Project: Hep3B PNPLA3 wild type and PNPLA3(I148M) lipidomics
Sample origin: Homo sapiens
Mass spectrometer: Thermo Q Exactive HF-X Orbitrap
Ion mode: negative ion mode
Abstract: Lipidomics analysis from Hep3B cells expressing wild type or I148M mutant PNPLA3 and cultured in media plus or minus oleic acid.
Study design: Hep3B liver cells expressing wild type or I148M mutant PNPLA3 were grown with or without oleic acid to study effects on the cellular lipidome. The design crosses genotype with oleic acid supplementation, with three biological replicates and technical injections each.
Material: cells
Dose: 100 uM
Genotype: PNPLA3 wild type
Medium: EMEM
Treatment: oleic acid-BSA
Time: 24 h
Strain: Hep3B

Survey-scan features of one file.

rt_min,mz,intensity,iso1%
15.17,1204.7923,8.9e4,-
15.17,204.9700,8.3e4,-
15.17,383.3532,8.1e4,-
15.17,267.0098,7.7e4,-
15.17,255.2328,7.1e4,-
15.17,1007.8974,6.7e4,-
15.17,980.6385,6.6e4,-
15.17,685.5889,6.5e4,-
15.17,285.2070,6.0e4,-
15.17,681.6186,5.8e4,-
15.17,424.9112,5.8e4,-
15.17,1236.7223,5.0e4,-
15.17,396.8906,4.7e4,-
15.17,367.9064,4.5e4,-
15.17,525.4703,4.3e4,-
15.17,398.9120,4.1e4,-
15.17,732.5544,4.0e4,-
15.17,215.1649,4.0e4,-
15.19,226.9654,3.4e5,16
15.19,439.4154,3.1e5,31
15.19,311.1686,2.8e5,-
15.19,1260.0579,2.8e5,105
15.19,523.5094,2.6e5,38
15.19,304.9139,2.3e5,-
15.19,395.3892,2.2e5,31
15.19,325.1841,1.9e5,-
15.19,743.5949,1.7e5,39
15.19,682.5288,1.7e5,-
15.19,277.1445,1.6e5,-
15.19,397.3686,1.5e5,24
15.19,236.1051,1.5e5,-
15.19,288.9365,1.2e5,-
15.19,565.5564,1.1e5,41
15.19,511.4730,1.1e5,38
15.19,297.1528,9.8e4,-
15.19,332.9217,9.4e4,-
15.19,757.6471,8.3e4,51
15.19,773.6420,7.4e4,49
15.19,210.8836,7.4e4,-
15.19,311.2228,6.7e4,-
15.19,465.4310,6.4e4,-
15.19,268.9543,6.4e4,-
15.19,409.3109,5.9e4,-
15.19,315.2538,5.6e4,-
15.19,761.6048,5.5e4,-
15.19,250.1087,5.4e4,-
15.19,278.1477,5.1e4,-
15.19,549.5253,4.8e4,-
15.19,402.9845,4.6e4,-
15.19,369.3372,4.6e4,-
15.19,313.2747,4.2e4,-
15.19,565.5199,4.2e4,-
15.19,507.4783,4.1e4,-
15.19,535.5086,4.0e4,-
15.19,559.4398,4.0e4,-
15.21,655.5076,3.7e5,53
15.21,509.4936,3.5e5,33
15.21,709.6465,2.4e5,45
15.21,425.4000,2.0e5,44
15.21,411.3842,1.8e5,25
15.21,846.6694,1.7e5,38
15.21,368.9613,1.4e5,-
15.21,551.5409,1.4e5,43
15.21,372.9011,1.3e5,-
15.21,440.8884,1.1e5,42
15.21,300.9741,1.1e5,-
15.21,336.9415,7.8e4,-
15.21,281.2486,7.7e4,-
15.21,493.4626,6.6e4,-
15.21,394.8920,6.5e4,-
15.21,910.6548,6.1e4,-
15.21,247.8195,6.0e4,-
15.21,593.5878,5.9e4,-
15.21,797.4120,5.9e4,-
15.21,648.4694,5.4e4,-
15.21,257.1758,5.2e4,-
15.21,328.9034,5.1e4,-
15.21,414.8893,5.0e4,-
15.21,243.1599,4.9e4,-
15.21,355.3216,4.7e4,-
15.21,243.1962,4.7e4,-
15.21,298.9570,4.4e4,-
15.21,723.6267,4.1e4,-
15.21,373.0496,4.1e4,-
15.22,481.3322,3.0e5,37
15.22,701.5840,2.9e5,39
15.22,264.9343,2.5e5,-
15.22,708.5468,2.2e5,-
15.22,537.5249,2.0e5,39
15.22,362.9412,1.8e5,-
15.22,294.9529,1.7e5,-
15.22,582.5298,9.5e4,-
15.22,400.9093,8.2e4,-
15.22,539.5046,8.0e4,-
15.22,404.9291,8.0e4,-
15.22,271.2280,7.8e4,-
15.22,727.5988,7.8e4,67
15.22,1340.0664,7.6e4,80
15.22,1289.8435,6.8e4,78
15.22,500.4386,5.9e4,-
15.22,733.5234,5.9e4,-
15.22,348.9540,5.8e4,-
15.22,238.9316,5.4e4,-
15.22,260.9159,5.3e4,-
15.22,1008.9002,5.0e4,-
15.22,211.0971,5.0e4,-
15.22,794.4116,4.8e4,81
15.22,550.8642,4.7e4,-
15.22,595.5674,4.6e4,-
15.22,451.4516,4.5e4,-
15.22,229.1804,4.1e4,-
15.24,1314.0620,1.3e5,63
15.24,203.0597,9.6e4,-
15.24,297.2434,9.5e4,-
15.24,754.5760,7.8e4,57
15.24,527.3379,6.0e4,-
15.24,334.9972,5.9e4,-
15.24,706.5994,5.8e4,-
15.24,312.1720,5.5e4,-
15.24,309.1709,5.3e4,-
15.24,468.8964,5.2e4,-
15.24,576.8636,4.8e4,-
15.24,1395.8719,4.8e4,-
15.24,265.1477,4.6e4,-
15.24,498.1533,4.2e4,-
15.24,436.9487,4.2e4,-
15.25,228.9054,2.7e5,-
15.25,446.9055,2.6e5,-
15.25,452.9227,1.9e5,-
15.25,814.6419,1.6e5,60
15.25,520.9099,1.5e5,-
15.25,514.8930,1.4e5,-
15.25,765.5693,1.2e5,51
15.25,727.6491,9.9e4,-
15.25,906.6344,9.3e4,54
15.25,582.8806,8.4e4,-
15.25,299.2590,7.2e4,-
15.25,1310.0738,6.1e4,78
15.25,567.5362,5.9e4,-
15.25,430.9294,5.9e4,-
15.25,462.8798,5.3e4,-
15.25,466.8998,5.2e4,-
15.25,306.9188,5.0e4,-
15.25,541.4830,4.9e4,-
15.25,249.1493,4.8e4,-
15.25,215.1284,4.6e4,-
15.25,482.8767,4.6e4,-
15.25,326.1875,4.2e4,-
15.26,527.4667,1.9e5,46
15.26,499.4352,1.9e5,-
15.26,702.5451,1.2e5,56
15.26,555.4987,1.2e5,41
15.26,249.0353,8.6e4,-
15.26,1084.7131,8.1e4,62
15.26,970.7205,7.7e4,50
15.26,583.5300,7.2e4,-
15.26,485.4194,7.2e4,-
15.26,329.2331,6.7e4,-
15.26,239.0922,6.6e4,-
15.26,513.4514,6.2e4,-
15.26,732.6249,6.0e4,-
15.26,588.8978,5.7e4,-
15.26,865.5781,5.0e4,-
15.26,536.8838,5.0e4,-
15.26,504.9364,4.5e4,-
15.26,220.1465,4.4e4,-
15.28,329.0325,2.4e5,-
15.28,596.5625,1.8e5,38
15.28,826.5593,8.1e4,49
15.29,207.0883,4.4e4,-
15.32,1068.6868,9.2e4,60
15.32,700.6100,5.9e4,64
15.32,664.5498,5.0e4,-
15.34,824.6625,2.0e5,41
15.34,869.6777,1.5e5,-
15.34,1032.7207,1.4e5,63
15.34,938.6555,1.3e5,66
15.34,1187.7508,7.7e4,80
15.34,768.5969,7.2e4,-
15.35,872.6372,8.8e4,-
15.37,820.5882,8.8e4,71
15.39,271.0160,2.3e5,-
15.40,1466.9093,3.1e5,86
15.40,886.6364,6.1e4,-
15.40,873.6371,5.3e4,-
15.42,843.5947,9.5e4,59
15.42,275.0764,4.6e4,-
15.43,757.6237,6.0e4,-
15.43,737.5814,5.7e4,-
15.43,715.6130,5.5e4,-
15.45,847.6261,1.6e5,-
15.45,860.5900,6.0e4,45
15.45,221.8784,5.5e4,-
15.45,650.5172,4.2e4,-
15.47,846.5634,1.1e5,51
15.47,219.8783,8.6e4,-
15.47,216.8792,7.5e4,-
15.47,407.1686,6.8e4,-
15.47,742.6325,5.7e4,-
15.47,218.8775,4.8e4,-
